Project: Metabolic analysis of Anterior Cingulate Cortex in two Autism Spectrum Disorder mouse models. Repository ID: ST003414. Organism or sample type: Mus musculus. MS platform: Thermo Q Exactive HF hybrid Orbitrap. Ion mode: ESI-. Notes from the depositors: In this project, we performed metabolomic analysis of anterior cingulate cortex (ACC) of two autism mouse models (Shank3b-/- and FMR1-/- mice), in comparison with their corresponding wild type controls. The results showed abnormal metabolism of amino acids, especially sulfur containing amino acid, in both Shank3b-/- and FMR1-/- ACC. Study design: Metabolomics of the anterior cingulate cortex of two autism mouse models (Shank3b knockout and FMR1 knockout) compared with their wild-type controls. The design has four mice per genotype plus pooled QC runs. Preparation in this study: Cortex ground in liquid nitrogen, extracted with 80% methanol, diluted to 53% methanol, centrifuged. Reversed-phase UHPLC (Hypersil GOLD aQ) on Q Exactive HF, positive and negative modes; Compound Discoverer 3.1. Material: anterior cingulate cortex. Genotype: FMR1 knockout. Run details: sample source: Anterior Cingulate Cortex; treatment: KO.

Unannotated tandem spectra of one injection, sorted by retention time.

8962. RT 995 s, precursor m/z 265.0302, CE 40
80.8935 : 0.07
91.0390 : 0.07
94.9161 : 0.06
96.9601 : 0.17
101.1412 : 0.09
131.0143 : 0.17
133.0095 : 1.00
221.0242 : 0.22
247.0192 : 0.10
265.0302 : 0.31

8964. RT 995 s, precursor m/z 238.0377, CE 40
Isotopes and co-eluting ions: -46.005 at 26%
50.9195 : 0.16
51.6734 : 0.15
59.0141 : 1.00
76.3028 : 0.17
181.5503 : 0.17

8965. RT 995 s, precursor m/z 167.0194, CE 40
75.0123 : 0.15
134.9927 : 0.15
147.0251 : 1.00
153.0038 : 0.22

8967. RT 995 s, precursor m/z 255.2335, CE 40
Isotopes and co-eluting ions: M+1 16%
255.1535 : 0.01
255.2337 : 1.00
255.2980 : 0.01

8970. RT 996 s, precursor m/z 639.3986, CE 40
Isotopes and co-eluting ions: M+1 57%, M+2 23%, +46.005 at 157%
224.9736 : 0.03
302.3011 : 0.12
363.1487 : 0.34
395.1755 : 1.00
639.3978 : 0.29

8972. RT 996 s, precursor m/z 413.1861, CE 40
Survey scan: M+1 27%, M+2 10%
82.9078 : 0.04
154.9480 : 0.25
168.9636 : 1.00
186.9740 : 0.07
224.8802 : 0.05
228.1387 : 0.05
302.2743 : 0.04
381.9488 : 0.04
413.1844 : 0.10

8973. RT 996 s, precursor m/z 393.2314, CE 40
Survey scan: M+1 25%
138.9473 : 0.29
149.0089 : 0.78
213.9485 : 0.36
232.7479 : 0.28
302.2779 : 0.82
379.2151 : 1.00
393.2307 : 0.74

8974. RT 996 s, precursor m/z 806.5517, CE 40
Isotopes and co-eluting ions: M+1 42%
73.0719 : 0.23
74.0609 : 0.20
78.9591 : 0.76
96.9603 : 0.89
120.8875 : 0.22
253.2171 : 0.42
255.2342 : 0.71
299.0326 : 0.23
302.2917 : 0.46
324.1788 : 0.23
806.5410 : 1.00

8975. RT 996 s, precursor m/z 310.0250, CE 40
51.9342 : 0.83
55.0210 : 0.73
138.9438 : 0.74
278.0011 : 0.91
292.0157 : 1.00
302.2806 : 0.83

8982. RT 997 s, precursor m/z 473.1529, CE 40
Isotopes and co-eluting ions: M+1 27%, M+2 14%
74.0546 : 0.12
169.0342 : 0.11
228.9307 : 0.31
242.1453 : 0.12
423.1108 : 0.13
447.4426 : 0.14
455.1443 : 0.12
473.1510 : 1.00

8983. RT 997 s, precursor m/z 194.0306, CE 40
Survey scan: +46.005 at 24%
113.9882 : 0.53
130.0180 : 0.89
131.0151 : 1.00
163.0249 : 0.74
174.0266 : 0.70

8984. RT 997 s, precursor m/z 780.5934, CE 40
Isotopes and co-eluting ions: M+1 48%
78.9592 : 0.54
248.1548 : 0.26
302.3053 : 1.00
331.2655 : 0.92
362.9942 : 0.32
434.8581 : 0.29
780.5904 : 0.51

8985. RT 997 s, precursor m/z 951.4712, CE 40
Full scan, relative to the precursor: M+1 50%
78.9592 : 0.45
118.9156 : 0.25
283.2645 : 0.28
290.8504 : 0.26
302.2794 : 1.00

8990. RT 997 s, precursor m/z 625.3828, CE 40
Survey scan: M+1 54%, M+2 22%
210.9563 : 0.07
212.9350 : 0.03
363.1498 : 0.34
365.1285 : 0.11
381.1028 : 0.02
381.1602 : 1.00
381.2169 : 0.03
382.1629 : 0.02
625.3819 : 0.22

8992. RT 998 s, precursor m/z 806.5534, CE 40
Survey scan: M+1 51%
78.9592 : 0.43
96.9607 : 0.72
128.0426 : 0.19
136.8853 : 0.21
253.2203 : 0.26
255.2347 : 1.00
272.2792 : 0.27
390.7115 : 0.21
456.1565 : 0.21
582.0728 : 0.28
744.2071 : 0.26
806.5449 : 0.88

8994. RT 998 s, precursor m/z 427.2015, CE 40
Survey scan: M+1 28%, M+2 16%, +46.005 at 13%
168.9632 : 0.55
182.9792 : 1.00
202.7706 : 0.10
278.2876 : 0.11
302.2933 : 0.12
395.1731 : 0.19
427.1961 : 0.25

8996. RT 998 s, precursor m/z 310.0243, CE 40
53.3236 : 0.37
70.2807 : 0.33
80.7755 : 0.30
85.8091 : 0.28
91.3271 : 0.29
118.5248 : 0.33
161.3329 : 0.30
292.0145 : 0.38
302.2788 : 1.00
302.3163 : 0.66

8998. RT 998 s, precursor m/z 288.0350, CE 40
97.5779 : 0.14
101.1396 : 0.18
209.5835 : 0.16
288.0352 : 1.00

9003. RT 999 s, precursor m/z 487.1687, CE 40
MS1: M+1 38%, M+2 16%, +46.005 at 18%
97.9743 : 0.10
118.0616 : 0.12
196.0919 : 0.11
302.3046 : 0.14
487.1676 : 1.00

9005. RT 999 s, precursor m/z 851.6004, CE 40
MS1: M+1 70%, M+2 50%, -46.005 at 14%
71.0649 : 0.19
139.0246 : 0.19
202.1291 : 0.25
255.2331 : 0.21
280.0116 : 0.18
302.2699 : 0.43
302.3105 : 0.37
467.4454 : 0.27
556.1605 : 0.21
607.3729 : 1.00

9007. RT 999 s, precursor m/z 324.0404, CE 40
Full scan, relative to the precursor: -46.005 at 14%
110.1413 : 0.25
124.0859 : 0.25
194.0667 : 0.28
302.3090 : 1.00

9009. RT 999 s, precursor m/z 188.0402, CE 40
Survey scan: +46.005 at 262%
58.4139 : 0.27
83.6201 : 0.25
124.9846 : 0.25
143.9335 : 1.00

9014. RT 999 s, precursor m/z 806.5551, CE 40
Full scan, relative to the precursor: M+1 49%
65.9724 : 0.15
67.0945 : 0.16
78.9592 : 0.68
95.8550 : 0.16
96.9603 : 0.66
125.0014 : 0.26
160.1919 : 0.19
184.8268 : 0.14
188.9626 : 0.15
227.9137 : 0.15
253.2183 : 0.59
255.2338 : 1.00
273.7173 : 0.18
671.4596 : 0.34
806.5486 : 0.81

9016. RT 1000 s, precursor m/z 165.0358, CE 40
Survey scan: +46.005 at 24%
92.1091 : 0.16
145.0301 : 1.00
146.0284 : 0.24
149.0101 : 0.77
149.1282 : 0.16

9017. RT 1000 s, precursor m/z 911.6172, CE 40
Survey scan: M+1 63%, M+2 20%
124.1579 : 0.88
129.9034 : 0.88
222.0340 : 0.82
366.9680 : 0.99
460.8718 : 1.00
478.0555 : 0.86
479.9054 : 0.89
505.9474 : 0.81
509.8607 : 0.85

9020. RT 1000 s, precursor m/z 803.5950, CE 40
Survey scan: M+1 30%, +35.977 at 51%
78.9593 : 1.00
78.9994 : 0.22
94.8739 : 0.30
200.0693 : 0.22
506.2613 : 0.28

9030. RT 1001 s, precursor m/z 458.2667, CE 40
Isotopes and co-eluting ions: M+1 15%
50.9629 : 0.23
53.9906 : 0.21
78.9592 : 0.83
80.9668 : 0.25
196.0383 : 0.73
199.2395 : 0.22
235.2111 : 0.22
239.2391 : 0.27
302.2982 : 1.00
458.2686 : 0.69

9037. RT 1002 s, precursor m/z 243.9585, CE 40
63.0088 : 0.08
141.9287 : 0.33
142.9251 : 1.00
243.9595 : 0.38

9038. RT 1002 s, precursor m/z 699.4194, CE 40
165.0063 : 0.28
246.2785 : 0.34
255.2359 : 0.31
281.2505 : 0.59
302.2986 : 1.00
395.1779 : 0.41
694.0170 : 0.29

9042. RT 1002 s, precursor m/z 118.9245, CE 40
65.0767 : 0.02
66.0613 : 0.02
74.9513 : 0.02
101.1356 : 0.02
101.9243 : 0.02
118.9246 : 1.00

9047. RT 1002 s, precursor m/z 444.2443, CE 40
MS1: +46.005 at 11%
60.1453 : 0.12
68.2010 : 0.12
92.6272 : 0.11
96.2704 : 0.13
113.6194 : 0.14
176.6415 : 0.15
263.4909 : 0.14
302.2833 : 0.53
345.6841 : 0.12
444.2437 : 1.00

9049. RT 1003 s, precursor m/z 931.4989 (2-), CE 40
170.9113 : 0.18
231.5246 : 0.18
290.0903 : 0.34
431.6379 : 0.21
440.3123 : 0.23
656.1851 : 0.20
931.4999 : 1.00
1022.6584 : 0.23

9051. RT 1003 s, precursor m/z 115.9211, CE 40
99.9261 : 0.43
100.9263 : 0.01
115.9210 : 1.00

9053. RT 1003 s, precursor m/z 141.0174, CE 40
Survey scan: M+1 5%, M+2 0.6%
53.9992 : 0.07
59.0140 : 1.00
83.1075 : 0.08
100.9743 : 0.07
101.8880 : 0.07

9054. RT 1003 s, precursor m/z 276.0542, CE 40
56.9616 : 0.07
130.0176 : 0.97
131.0141 : 1.00
144.0331 : 0.39
145.0296 : 0.42
170.9054 : 0.09
185.0863 : 0.07
232.0466 : 0.37
258.0444 : 0.18
276.0550 : 0.61

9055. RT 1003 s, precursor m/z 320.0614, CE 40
56.9035 : 0.55
138.0097 : 0.48
145.0185 : 0.61
175.0212 : 0.57
302.0498 : 0.67
302.3105 : 1.00

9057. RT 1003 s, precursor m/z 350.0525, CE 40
66.9271 : 0.35
174.0825 : 0.42
174.8505 : 0.40
302.3065 : 1.00
319.7658 : 0.42

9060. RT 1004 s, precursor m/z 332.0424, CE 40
80.9652 : 0.40
177.0806 : 0.34
288.0350 : 0.46
314.0316 : 1.00
332.0428 : 0.96

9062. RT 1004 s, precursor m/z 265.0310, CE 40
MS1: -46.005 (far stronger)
59.0139 : 0.06
96.9601 : 0.09
131.0137 : 0.23
133.0095 : 1.00
134.0091 : 0.05
175.8146 : 0.04
216.2488 : 0.04
221.0239 : 0.24
247.0211 : 0.07
265.0316 : 0.29

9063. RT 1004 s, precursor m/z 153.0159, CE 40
78.9594 : 0.06
89.0032 : 0.02
133.0096 : 1.00
148.9775 : 0.02
153.0161 : 0.22

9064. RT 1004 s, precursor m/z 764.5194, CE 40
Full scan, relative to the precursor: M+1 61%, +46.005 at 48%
59.0143 : 0.23
64.0122 : 0.22
121.9016 : 0.20
170.1435 : 0.19
227.2027 : 0.32
252.0390 : 0.19
255.2344 : 0.47
281.2498 : 0.48
303.2338 : 1.00

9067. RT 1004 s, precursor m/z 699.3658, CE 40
61.1499 : 0.33
77.7486 : 0.25
267.0609 : 0.30
281.2483 : 0.67
699.3611 : 1.00

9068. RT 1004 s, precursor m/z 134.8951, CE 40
59.9894 : 0.03
99.9264 : 0.07
120.9779 : 0.05
134.8950 : 1.00

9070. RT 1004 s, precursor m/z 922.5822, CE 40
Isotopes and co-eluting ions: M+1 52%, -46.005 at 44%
92.0489 : 0.18
141.0175 : 1.00
142.0686 : 0.21
395.8225 : 0.22

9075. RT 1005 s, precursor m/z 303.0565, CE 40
76.9925 : 0.59
117.0012 : 0.65
173.0281 : 0.97
285.0454 : 1.00

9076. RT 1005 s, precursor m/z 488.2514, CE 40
151.1473 : 0.78
205.9417 : 0.75
488.2483 : 1.00

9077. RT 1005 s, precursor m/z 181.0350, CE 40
75.9245 : 0.31
115.1474 : 0.36
149.0087 : 1.00
167.0192 : 0.37

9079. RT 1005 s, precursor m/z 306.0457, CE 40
72.0078 : 0.04
120.0582 : 0.05
130.0178 : 0.15
131.0139 : 0.23
149.1209 : 0.05
174.0244 : 0.76
175.0207 : 0.82
244.0288 : 0.09
259.0918 : 0.05
262.0367 : 0.11
270.2958 : 0.05
288.0353 : 1.00
306.0455 : 0.30

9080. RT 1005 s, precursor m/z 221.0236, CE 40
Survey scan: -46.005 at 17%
87.0068 : 0.03
89.0026 : 0.12
93.1220 : 0.01
107.0132 : 0.02
129.9027 : 0.01
135.9398 : 0.01
177.0165 : 0.04
201.8040 : 0.01
203.0135 : 0.03
216.9147 : 0.01
221.0236 : 1.00

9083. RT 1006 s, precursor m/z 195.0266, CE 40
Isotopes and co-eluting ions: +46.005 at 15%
59.0141 : 0.42
65.0019 : 0.22
89.9274 : 0.22
131.0147 : 1.00
132.0134 : 0.88
133.0103 : 0.29
163.0247 : 0.51
175.0223 : 0.58
176.0188 : 0.42
177.0174 : 0.43

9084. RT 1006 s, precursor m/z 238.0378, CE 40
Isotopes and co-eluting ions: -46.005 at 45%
51.0183 : 0.09
59.0141 : 1.00
60.0174 : 0.15
91.9397 : 0.09
180.0755 : 0.09
200.9616 : 0.09

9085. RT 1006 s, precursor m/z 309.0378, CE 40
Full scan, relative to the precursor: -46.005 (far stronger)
73.0665 : 0.46
175.0233 : 0.54
177.0161 : 0.62
199.1241 : 0.51
291.0252 : 1.00

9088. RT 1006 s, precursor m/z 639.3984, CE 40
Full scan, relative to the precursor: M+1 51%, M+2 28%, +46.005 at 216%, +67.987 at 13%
56.1758 : 0.09
60.3988 : 0.09
62.4493 : 0.10
85.7092 : 0.08
112.6786 : 0.08
363.1482 : 0.26
395.1752 : 1.00
639.3942 : 0.27

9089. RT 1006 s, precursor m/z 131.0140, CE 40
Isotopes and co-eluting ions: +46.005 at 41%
66.9396 : 0.09
110.1351 : 0.09
115.9212 : 0.74
131.0138 : 1.00

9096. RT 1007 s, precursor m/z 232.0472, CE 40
59.0138 : 0.11
87.0067 : 0.07
102.0052 : 0.04
135.8727 : 0.02
143.9252 : 0.05
232.0472 : 1.00

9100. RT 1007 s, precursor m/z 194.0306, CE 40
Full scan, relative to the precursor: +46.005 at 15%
59.0140 : 0.57
130.0176 : 1.00
131.0143 : 0.78
176.0196 : 0.55
185.0537 : 0.54

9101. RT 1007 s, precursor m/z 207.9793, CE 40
50.9894 : 0.09
59.0140 : 1.00
126.0253 : 0.12
129.9825 : 0.09
147.8348 : 0.09
177.9668 : 0.12
178.9107 : 0.11

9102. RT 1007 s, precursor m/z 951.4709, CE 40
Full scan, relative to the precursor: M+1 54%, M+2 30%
78.9592 : 0.55
203.9050 : 0.39
210.0611 : 0.42
277.2107 : 0.31
442.0469 : 0.37
498.8237 : 0.40
775.6203 : 0.37
951.4598 : 1.00

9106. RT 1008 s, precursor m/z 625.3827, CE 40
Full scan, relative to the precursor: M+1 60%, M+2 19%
110.0715 : 0.06
111.0318 : 0.06
196.9041 : 0.05
302.3028 : 0.24
363.1493 : 0.29
365.1279 : 0.08
371.7636 : 0.06
381.1597 : 1.00
384.7121 : 0.06
625.3827 : 0.19

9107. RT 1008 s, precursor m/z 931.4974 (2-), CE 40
153.8879 : 0.24
265.6657 : 0.22
411.7321 : 0.24
415.9514 : 0.23
636.7534 : 0.25
931.4916 : 1.00
1768.9784 : 0.29

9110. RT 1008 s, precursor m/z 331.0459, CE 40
202.9741 : 0.24
287.0395 : 0.47
302.2979 : 0.23
313.0332 : 0.98
331.0446 : 1.00

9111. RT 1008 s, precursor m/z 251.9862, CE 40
63.8045 : 0.70
73.0734 : 0.78
74.8600 : 0.80
86.7351 : 0.86
104.2886 : 0.71
162.3488 : 0.73
191.9655 : 1.00

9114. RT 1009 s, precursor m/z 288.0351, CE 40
61.1763 : 0.04
65.2105 : 0.04
101.4250 : 0.05
111.1726 : 0.04
114.1753 : 0.04
118.2834 : 0.04
122.6126 : 0.04
124.2428 : 0.05
244.0280 : 0.06
273.7574 : 0.05
288.0355 : 1.00

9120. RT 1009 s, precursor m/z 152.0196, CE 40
92.9611 : 0.05
124.8328 : 0.05
132.0132 : 1.00
133.0098 : 0.43
152.0193 : 0.16

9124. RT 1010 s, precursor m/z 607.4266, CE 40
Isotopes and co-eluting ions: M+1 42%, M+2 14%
59.0141 : 1.00
302.2939 : 0.18
303.1819 : 0.18
327.2303 : 0.08
547.4031 : 0.61

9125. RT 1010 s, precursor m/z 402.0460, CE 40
57.9741 : 0.41
99.9877 : 0.54
105.0755 : 0.49
120.8703 : 0.48
146.0390 : 0.45
321.2738 : 0.59
384.0365 : 1.00
402.0414 : 0.57

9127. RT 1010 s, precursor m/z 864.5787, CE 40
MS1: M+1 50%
255.2324 : 1.00
302.2925 : 0.28
327.2337 : 0.79
790.5353 : 0.62

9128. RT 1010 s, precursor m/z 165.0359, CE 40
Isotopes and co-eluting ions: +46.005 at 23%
74.4146 : 0.14
78.0699 : 0.13
114.5403 : 0.14
145.0296 : 1.00

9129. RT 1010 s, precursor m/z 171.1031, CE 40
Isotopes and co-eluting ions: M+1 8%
129.0215 : 0.10
171.1031 : 1.00

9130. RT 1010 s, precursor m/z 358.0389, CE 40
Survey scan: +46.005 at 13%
89.9244 : 0.23
111.0566 : 0.22
184.7892 : 0.24
197.1136 : 0.24
211.1263 : 0.22
231.8928 : 0.23
302.2832 : 0.44
314.0309 : 0.69
358.0390 : 1.00

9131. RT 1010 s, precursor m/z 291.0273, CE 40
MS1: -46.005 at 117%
72.9967 : 0.17
131.0142 : 0.53
145.0298 : 0.53
149.1332 : 0.16
247.0210 : 0.21
285.9960 : 0.16
291.0281 : 1.00

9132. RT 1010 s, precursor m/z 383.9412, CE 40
57.9273 : 0.17
59.0140 : 1.00
80.0363 : 0.17
107.0285 : 0.18
108.0293 : 0.16
235.9747 : 0.34

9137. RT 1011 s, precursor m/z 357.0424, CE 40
51.0938 : 0.16
57.8203 : 0.14
91.6933 : 0.14
144.6342 : 0.15
202.3583 : 0.16
309.9092 : 0.15
313.0354 : 0.39
357.0425 : 1.00

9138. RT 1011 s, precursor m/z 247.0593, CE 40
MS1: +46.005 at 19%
58.9673 : 0.14
59.0140 : 0.17
115.0212 : 0.85
128.1458 : 0.15
142.9254 : 0.26
247.0610 : 1.00
